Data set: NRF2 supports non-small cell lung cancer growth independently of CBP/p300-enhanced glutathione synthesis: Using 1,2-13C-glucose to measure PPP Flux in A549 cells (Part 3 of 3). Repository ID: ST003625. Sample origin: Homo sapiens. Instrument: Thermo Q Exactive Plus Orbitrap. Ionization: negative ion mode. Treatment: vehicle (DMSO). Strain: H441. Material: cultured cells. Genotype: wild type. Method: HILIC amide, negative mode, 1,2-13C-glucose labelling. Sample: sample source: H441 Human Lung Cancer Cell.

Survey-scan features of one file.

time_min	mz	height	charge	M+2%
4.01	453.924	1.1e6	-	-
4.01	157.001	7.0e5	-	-
4.01	144.978	6.9e5	-	-
4.01	732.837	5.6e5	-	-
4.01	650.874	4.3e5	-	-
4.01	439.908	4.1e5	-	-
4.02	451.926	3.3e6	-	-
4.02	648.875	2.2e6	-	-
4.02	156.981	9.6e5	-	-
4.02	730.838	8.9e5	-	-
4.02	424.889	8.0e5	-	-
4.02	746.852	7.7e5	-	-
4.02	552.896	7.6e5	-	-
4.02	142.919	5.8e5	-	-
4.02	633.864	4.7e5	-	-
4.02	156.926	2.4e6	-	-
4.02	630.903	6.9e5	1	52
4.02	342.925	3.6e5	-	-
4.03	255.971	1.5e6	-	-
4.03	356.941	7.8e5	-	-
4.03	436.946	5.7e5	-	-
4.03	127.000	3.7e6	-	-
4.03	91.030	2.4e6	-	-
4.03	135.029	1.2e6	-	-
4.03	134.943	3.5e5	-	-
4.04	61.017	3.9e6	-	-
4.04	156.977	4.8e5	-	-
4.04	616.887	3.6e5	-	-
4.04	156.927	2.0e6	-	-
4.04	142.980	4.9e5	-	-
4.05	116.071	2.8e6	-	-
4.06	116.062	5.9e5	-	-
4.06	143.030	4.3e5	-	-
4.07	157.054	1.8e6	1	-
4.07	435.952	4.1e5	-	-
4.07	142.980	3.7e5	-	-
4.07	532.925	1.2e6	1	38
4.07	137.035	6.7e5	-	-
4.07	114.935	5.7e5	-	-
4.07	180.033	4.6e5	-	-
4.08	142.919	3.9e5	-	-
4.08	336.971	3.6e6	1	16
4.08	434.948	2.8e6	-	-
4.08	238.994	2.2e6	1	-
4.08	322.955	1.4e6	1	15
4.08	157.055	1.2e6	1	-
4.08	518.909	6.2e5	1	-
4.09	420.933	1.1e6	-	-
4.10	89.023	4.2e6	-	-
4.10	158.995	8.9e5	-	-
4.11	233.007	1.1e6	1	14
4.11	138.039	9.8e5	-	-
4.11	263.097	8.1e5	1	-
4.12	200.032	5.2e5	-	-
4.13	89.023	4.7e6	-	-
4.13	121.028	4.2e5	-	-
4.13	184.058	4.1e5	-	-
4.13	130.086	2.3e6	-	-
4.13	102.055	1.8e6	-	-
4.13	249.977	5.0e5	-	-
4.13	187.083	3.6e5	-	-
4.13	211.001	3.5e5	-	-
4.14	155.001	1.2e6	-	-
4.14	223.020	8.2e5	-	-
4.14	181.071	6.2e5	-	-
4.14	149.045	5.4e5	-	-
4.14	105.018	3.9e5	-	-
4.14	87.008	3.7e5	-	-
4.14	91.030	2.7e6	1	-
4.14	138.039	2.5e6	1	-
4.14	114.935	1.4e6	-	-
4.14	203.017	1.3e6	1	10
4.14	309.023	9.4e5	1	21
4.14	293.049	4.6e5	-	-
4.14	61.987	3.7e5	-	-
4.14	172.957	3.3e5	-	-
4.14	89.023	4.6e6	-	-
4.14	168.989	3.1e6	1	-
4.14	217.033	1.5e6	1	12
4.14	119.016	1.5e6	-	-
4.14	112.984	1.3e6	-	-
4.14	212.979	9.7e5	-	-
4.14	75.008	7.8e5	1	-
4.14	116.933	6.2e5	-	-
4.14	218.991	4.2e5	-	-
4.14	117.018	3.5e5	-	-
4.14	140.962	3.5e5	-	-
4.15	167.020	2.2e6	1	4
4.15	180.087	8.6e5	-	-
4.15	211.082	5.4e5	1	-
4.15	221.030	4.6e5	-	-
4.15	128.034	3.5e5	-	-
4.16	132.066	3.4e5	-	-
4.16	418.974	6.1e5	1	-
4.17	224.978	6.6e5	-	-
4.17	141.070	3.4e5	-	-
4.18	290.088	4.7e6	1	2
4.18	128.958	3.3e6	1	8
4.18	518.910	6.2e5	-	-
4.18	486.043	5.5e5	1	-
